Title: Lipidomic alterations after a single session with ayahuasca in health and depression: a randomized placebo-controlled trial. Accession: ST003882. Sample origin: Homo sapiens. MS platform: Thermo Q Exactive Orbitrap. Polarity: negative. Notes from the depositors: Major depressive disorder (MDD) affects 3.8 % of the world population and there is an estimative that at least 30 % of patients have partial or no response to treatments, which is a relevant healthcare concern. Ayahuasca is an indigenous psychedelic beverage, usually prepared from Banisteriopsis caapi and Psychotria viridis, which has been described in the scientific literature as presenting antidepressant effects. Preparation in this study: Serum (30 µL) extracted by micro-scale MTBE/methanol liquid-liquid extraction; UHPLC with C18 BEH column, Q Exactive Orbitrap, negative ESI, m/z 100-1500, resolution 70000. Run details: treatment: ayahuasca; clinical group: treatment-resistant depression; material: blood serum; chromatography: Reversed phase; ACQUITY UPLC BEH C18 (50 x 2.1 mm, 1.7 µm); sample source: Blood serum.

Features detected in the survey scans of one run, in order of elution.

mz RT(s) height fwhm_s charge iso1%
412.9504 374 7.6e4 11 - -
139.0766 374 7.0e4 8 - -
125.8999 375 1.1e5 20 - -
357.1918 375 9.2e4 63 - -
431.2284 376 1.0e5 41 - -
139.0231 377 7.1e4 6 - -
375.1662 377 9.2e4 69 - -
131.0713 378 9.0e4 25 - -
255.0877 378 7.3e4 12 - -
299.1498 379 1.1e5 98 - -
417.3225 379 9.6e4 21 - -
246.9943 379 9.4e4 23 - -
213.1136 379 9.0e4 8 - -
173.0454 379 8.4e4 24 - -
189.9796 379 8.0e4 16 - -
361.1869 379 7.3e4 16 - -
213.0156 380 8.5e4 10 - -
217.0218 380 8.2e4 10 - -
183.0330 380 7.8e4 8 - -
554.3462 381 2.4e5 10 - -
355.0106 381 1.0e5 18 - -
249.1496 381 9.3e4 44 - -
301.1293 381 6.7e4 9 - -
403.3064 382 1.7e5 7 - -
217.0905 382 1.0e5 6 - -
117.0557 382 8.6e4 20 - -
428.9149 382 7.9e4 32 - -
301.0107 382 1.2e5 8 - -
229.0445 382 7.0e4 15 - -
352.9486 383 9.6e4 16 - -
412.9503 383 9.2e4 25 - -
259.1553 383 8.0e4 6 - -
376.8914 383 7.6e4 12 - -
492.9622 383 7.3e4 16 - -
597.2174 384 1.1e5 61 - -
407.2650 384 1.0e5 71 - -
224.0232 384 9.6e4 14 - -
492.2468 384 8.8e4 10 - -
183.0047 384 7.7e4 10 - -
171.0663 384 7.2e4 7 - -
190.8945 385 1.8e5 110 - -
176.9809 385 9.9e4 10 - -
255.9605 385 9.0e4 53 - -
469.3117 385 8.7e4 37 - -
331.1763 385 8.1e4 9 - -
222.9764 385 7.2e4 11 - -
568.9475 385 7.0e4 13 - -
136.8630 385 7.6e4 15 - -
122.0248 386 7.9e4 18 - -
241.1808 386 7.7e4 49 - -
157.0505 387 9.7e4 67 - -
316.9250 387 7.9e4 14 - -
298.2466 387 7.4e4 23 - -
131.0615 387 7.0e4 9 - -
479.3224 387 6.7e4 12 - -
423.3842 388 1.0e5 82 - -
145.0870 388 9.6e4 18 - -
406.9362 388 9.3e4 15 - -
157.9942 388 8.1e4 6 - -
146.9188 388 7.6e4 13 - -
356.9770 388 7.3e4 5 - -
517.0031 388 6.9e4 4 - -
111.0199 388 7.3e4 9 - -
217.0904 389 1.2e5 14 - -
165.0408 389 9.5e4 7 - -
845.6101 389 9.0e4 4 - -
508.3564 389 8.1e4 10 - -
175.0975 390 7.9e4 16 - -
141.0626 391 1.1e5 19 - -
512.8382 391 9.7e4 8 - -
336.9519 391 8.0e4 20 - -
216.9187 391 1.5e5 32 - -
451.8755 391 9.3e4 15 - -
225.1132 391 8.3e4 10 - -
403.1968 391 7.7e4 28 - -
490.8723 391 7.3e4 7 - -
167.9354 391 6.8e4 21 - -
217.0171 392 1.3e5 7 - -
285.2071 392 7.4e4 10 - -
189.9795 392 7.3e4 17 - -
345.1553 392 6.9e4 3 - -
129.0194 393 9.3e4 117 - -
229.1442 393 8.6e4 25 - -
301.1654 393 8.3e4 18 - -
415.2337 393 7.7e4 10 - -
407.2822 393 7.1e4 7 - -
327.2541 393 6.8e4 9 - -
538.9984 393 2.1e5 100 - -
216.9889 393 1.5e5 30 - -
299.1864 393 6.9e4 7 - -
391.3158 394 1.0e5 62 - -
216.9157 396 1.1e5 12 - -
332.8836 396 7.8e4 10 - -
182.9884 396 7.8e4 6 - -
508.8128 396 7.4e4 24 - -
125.9000 396 1.0e5 10 - -
185.0278 396 6.8e4 6 - -
318.0366 397 1.0e5 34 - -
149.0093 397 6.8e4 17 - -
141.0112 398 2.7e5 27 - -
159.1026 398 1.2e5 68 - -
569.2220 399 8.7e4 37 - -
413.2200 399 6.7e4 8 - -
376.9436 399 7.3e4 4 - -
222.9765 399 7.1e4 10 - -
316.9247 399 7.0e4 13 - -
300.2624 400 7.8e4 18 - -
301.0777 400 7.2e4 6 - -
445.2434 401 7.0e4 12 - -
178.9631 402 9.1e4 57 - -
345.1553 402 7.2e4 14 - -
127.0764 402 6.9e4 18 - -
259.1553 403 1.2e5 18 - -
568.9478 403 7.3e4 7 - -
187.1340 404 9.9e4 14 - -
407.2821 404 7.8e4 10 - -
357.1919 404 7.6e4 5 - -
371.1705 404 7.3e4 7 - -
285.2074 404 8.7e4 13 - -
111.0200 404 8.6e4 29 - -
206.9804 404 8.0e4 21 - -
140.9731 405 1.1e5 4 - -
391.3055 405 8.9e4 59 - -
457.9982 405 8.9e4 56 - -
619.3000 405 8.4e4 39 - -
131.0614 405 8.2e4 27 - -
403.2334 405 7.3e4 10 - -
246.9941 406 1.1e5 13 - -
431.2283 406 9.4e4 24 - -
387.2026 406 8.9e4 97 - -
230.9344 406 7.4e4 10 - -
146.9599 407 1.5e5 18 - -
245.1029 407 8.7e4 10 - -
122.0328 407 8.3e4 48 - -
225.1495 407 7.7e4 10 - -
492.2467 407 9.3e4 27 - -
213.1134 407 7.3e4 22 - -
226.1451 407 6.9e4 7 - -
543.2297 408 9.3e4 60 - -
403.1969 408 8.1e4 30 - -
216.9858 408 7.2e4 7 - -
233.9785 409 9.7e4 76 - -
327.2538 409 7.3e4 4 - -
157.9941 410 8.9e4 22 - -
140.9862 410 7.6e4 6 - -
412.9502 410 7.2e4 5 - -
381.3373 410 7.0e4 7 - -
141.0624 410 1.2e5 11 - -
490.8728 410 1.1e5 18 - -
289.1294 410 7.8e4 7 - -
223.7982 411 1.1e5 12 - -
361.0120 411 8.6e4 3 - -
305.1604 411 7.5e4 10 - -
283.1914 411 7.4e4 8 - -
147.9702 412 1.1e5 16 - -
522.2385 412 9.9e4 41 - -
136.0165 412 8.2e4 6 - -
221.0666 412 8.2e4 40 - -
217.0170 413 1.1e5 6 - -
396.1460 413 7.7e4 6 - -
415.1971 413 6.8e4 12 - -
311.2955 413 8.7e4 4 - -
100.9336 413 7.5e4 15 - -
428.9149 413 7.3e4 21 - -
280.2361 413 7.2e4 7 - -
167.9354 413 6.7e4 4 - -
140.9723 414 1.4e5 40 - -
221.9993 415 1.2e5 166 - -
216.9157 415 1.1e5 13 - -
352.9487 415 9.1e4 27 - -
211.9314 415 8.2e4 43 - -
274.9622 415 7.3e4 31 - -
513.3026 415 7.1e4 12 - -
286.9510 416 6.8e4 20 - -
290.1690 416 6.7e4 10 - -
255.9607 416 1.0e5 20 - -
157.0058 417 1.1e5 54 - -
230.0280 417 9.1e4 112 - -
451.8752 417 7.7e4 17 - -
183.0046 417 7.6e4 26 - -
334.9928 417 7.5e4 15 - -
331.1763 417 7.1e4 45 - -
123.0563 418 9.0e4 18 - -
255.1238 418 9.9e4 59 - -
290.9059 418 9.2e4 63 - -
361.0119 418 8.6e4 10 - -
271.1914 418 6.9e4 7 - -
229.1442 419 1.0e5 49 - -
249.1496 419 8.4e4 31 - -
213.1134 419 7.9e4 21 - -
294.1791 419 7.8e4 7 - -
117.0557 419 7.2e4 31 - -
469.3116 420 8.9e4 16 - -
412.9502 420 7.1e4 4 - -
140.9861 421 8.2e4 12 - -
415.2338 421 7.2e4 4 - -
227.1290 421 1.2e5 112 - -
299.1498 421 1.1e5 4 - -
224.0232 421 9.5e4 45 - -
197.1183 421 8.3e4 15 - -
